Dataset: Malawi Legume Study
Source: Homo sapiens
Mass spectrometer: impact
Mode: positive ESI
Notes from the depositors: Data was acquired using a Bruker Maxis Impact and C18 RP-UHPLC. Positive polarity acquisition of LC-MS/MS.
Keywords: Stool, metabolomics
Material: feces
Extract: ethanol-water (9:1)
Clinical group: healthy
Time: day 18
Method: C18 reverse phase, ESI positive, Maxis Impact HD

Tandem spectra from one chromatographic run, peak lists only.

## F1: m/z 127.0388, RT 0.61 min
81.036 6
84.960 47
85.961 5
102.965 16
109.031 12
127.039 100

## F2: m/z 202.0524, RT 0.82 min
119.972 22
122.093 100
123.099 11
137.983 4
147.982 8
178.971 5
184.973 4
202.051 27

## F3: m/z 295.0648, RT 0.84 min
83.084 15
121.099 10
125.067 9
153.946 15
170.025 9
173.953 9
177.976 10
189.969 10
195.990 9
206.069 12
209.082 12
250.220 10
254.039 31
272.049 100
273.052 11
275.145 10
290.060 33
295.067 79

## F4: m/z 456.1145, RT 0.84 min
135.941 11
153.948 10
170.974 29
171.961 30
188.987 39
189.970 11
254.034 9
268.943 43
272.049 13
277.074 9
277.182 9
286.904 11
310.957 9
351.026 30
433.097 100
434.095 19
435.109 18
451.110 10

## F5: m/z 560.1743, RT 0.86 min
83.086 8
119.971 8
122.096 37
202.053 100
203.053 8
204.047 4
220.063 35
221.063 4
243.081 5
243.995 5
301.152 4
356.076 5
381.078 5
381.114 28
381.197 4
382.111 7
383.109 4
451.092 4

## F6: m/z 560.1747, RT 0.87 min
122.095 19
140.112 7
202.053 100
203.050 7
204.050 9
220.064 23
222.062 9
223.009 5
328.076 6
346.063 5
379.172 5
381.111 31
396.088 5
398.047 5
402.071 5
433.101 5
516.074 5
558.048 5

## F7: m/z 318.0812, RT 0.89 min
135.937 17
149.057 12
150.073 10
154.033 10
154.946 10
172.042 20
188.036 10
198.067 10
217.034 11
246.914 14
254.040 33
272.050 100
290.059 48
291.028 12
293.030 18
295.062 48
311.035 21
313.074 23

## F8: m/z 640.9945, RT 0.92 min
237.045 21
245.944 25
331.962 25
347.888 26
353.960 24
365.136 21
370.095 25
438.977 22
458.919 23
502.002 24
512.848 29
547.025 23
562.023 22
579.126 22
580.299 24
602.035 100
604.667 24
617.939 28

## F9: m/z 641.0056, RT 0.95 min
125.031 25
246.989 26
268.028 26
308.039 26
425.956 33
430.973 26
440.018 28
453.032 32
473.247 35
473.538 54
482.960 53
503.817 35
537.981 42
558.013 28
602.018 100
615.609 42
625.177 37
625.894 38

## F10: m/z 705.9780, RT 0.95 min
84.911 8
135.004 7
212.913 7
267.936 9
317.008 7
482.986 7
492.444 8
549.076 7
570.417 7
575.475 8
602.038 9
618.604 9
622.045 10
630.586 7
641.489 7
644.010 100
658.417 8
674.116 9

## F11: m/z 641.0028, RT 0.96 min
125.994 20
211.101 20
300.924 17
369.834 28
372.006 20
430.423 18
441.485 35
474.860 20
493.154 19
507.865 17
523.934 21
534.107 18
538.022 23
596.957 18
601.947 17
602.024 100
622.026 17
641.001 74

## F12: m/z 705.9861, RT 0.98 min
350.040 8
351.967 7
371.970 8
381.930 10
399.816 7
452.437 9
471.283 8
485.554 9
517.542 10
541.116 8
595.289 8
617.964 10
622.019 8
644.013 100
644.999 22
682.170 8
684.978 8
704.219 8

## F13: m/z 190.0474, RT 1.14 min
83.084 38
84.963 35
111.094 67
116.053 33
118.064 56
118.914 33
128.050 54
129.039 71
131.088 35
138.138 33
145.085 52
149.969 35
154.033 35
167.977 100
171.065 35
173.003 42
177.009 50
185.910 33

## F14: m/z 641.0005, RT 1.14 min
244.934 78
316.008 66
316.938 63
334.944 61
340.977 66
363.266 61
386.819 59
398.862 76
401.932 61
405.918 90
431.965 61
503.576 90
509.976 71
531.243 78
553.570 68
614.042 68
624.809 100
637.992 66

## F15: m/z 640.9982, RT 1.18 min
126.060 25
144.089 32
209.033 27
248.843 25
248.938 22
341.955 26
361.102 32
372.946 28
406.008 46
485.401 23
507.808 25
509.299 23
536.964 23
561.999 24
602.037 77
603.027 40
621.088 26
641.007 100

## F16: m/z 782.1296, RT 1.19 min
144.080 89
157.052 7
161.108 100
162.110 17
367.747 7
396.035 7
424.063 8
446.484 8
449.997 8
536.599 8
545.030 7
548.473 7
569.837 9
602.034 8
622.040 22
623.040 12
643.985 7
679.280 7

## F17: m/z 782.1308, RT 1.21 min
84.959 7
144.081 100
145.086 18
161.108 77
162.111 12
275.020 7
287.938 6
340.918 7
394.072 7
499.183 5
528.868 7
560.936 5
602.010 5
622.022 30
623.057 9
663.273 5
701.083 5
738.149 6

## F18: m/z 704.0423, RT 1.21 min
84.912 10
140.068 8
185.046 9
258.010 9
382.958 8
433.017 9
433.358 8
458.897 8
463.486 9
516.067 8
538.002 11
557.841 8
602.015 21
602.981 10
622.028 12
638.421 8
644.012 100
645.013 15

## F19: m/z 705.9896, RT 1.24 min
165.021 11
170.078 9
244.929 8
268.971 8
272.929 8
337.054 10
360.876 9
376.951 8
386.930 8
389.449 8
453.056 8
490.535 10
553.050 12
602.016 21
642.966 10
643.923 8
644.006 100
645.004 14

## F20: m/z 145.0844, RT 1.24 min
84.959 100
99.043 28
102.971 31
111.025 40
115.051 16
116.054 34
122.022 70
122.055 20
124.980 21
134.045 28
143.073 20
145.084 68

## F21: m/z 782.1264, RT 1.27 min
144.048 6
144.083 100
145.083 9
161.110 97
163.067 4
249.037 3
276.977 4
359.933 3
373.983 4
412.032 4
434.148 4
602.613 4
607.703 3
622.030 49
623.033 8
639.881 3
662.921 4
711.165 4

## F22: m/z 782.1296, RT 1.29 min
144.082 100
145.084 10
161.055 3
161.108 73
162.117 8
165.949 3
274.942 4
278.888 3
295.876 3
351.963 4
387.857 3
540.021 3
564.943 3
602.026 6
622.028 29
623.013 5
705.947 3
758.197 4

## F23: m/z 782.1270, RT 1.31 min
142.065 4
144.081 100
145.051 5
145.085 18
161.071 7
161.108 96
162.110 7
233.011 5
334.414 5
393.989 7
399.981 5
435.959 4
558.003 5
579.195 6
597.148 7
622.033 17
624.040 5
670.422 5

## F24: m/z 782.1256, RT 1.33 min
144.081 100
145.084 13
160.096 3
160.860 5
161.074 4
161.108 53
162.114 13
167.936 4
375.451 4
384.057 4
393.972 7
447.962 5
477.991 4
540.006 4
602.014 5
613.913 4
622.026 28
623.035 8

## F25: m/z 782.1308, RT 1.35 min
143.072 5
144.082 100
145.082 10
146.078 4
157.040 3
161.108 60
162.110 12
244.092 4
416.954 4
475.028 3
508.948 4
510.493 3
557.882 5
622.026 32
644.006 5
702.988 4
736.000 4
756.962 4

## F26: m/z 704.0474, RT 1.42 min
204.973 4
365.248 4
411.927 6
413.986 4
441.030 4
468.735 5
491.973 5
499.858 4
508.340 5
552.616 6
584.051 4
597.719 4
602.021 12
622.027 5
632.093 7
644.010 100
645.008 21
697.991 4

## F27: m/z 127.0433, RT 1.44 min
84.927 7
84.946 10
84.959 29
98.984 8
99.005 10
99.082 8
102.963 14
104.962 10
110.974 8
112.012 11
120.982 17
127.040 100

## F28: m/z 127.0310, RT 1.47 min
80.989 15
84.041 13
84.957 100
109.028 10
109.100 15

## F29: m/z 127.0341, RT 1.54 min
84.959 100
102.973 33
120.978 12
121.982 5

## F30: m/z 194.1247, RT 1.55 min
89.059 15
91.046 14
98.987 14
127.050 17
131.084 13
135.045 100
139.991 17
142.965 19
154.989 15
170.971 37
176.067 15
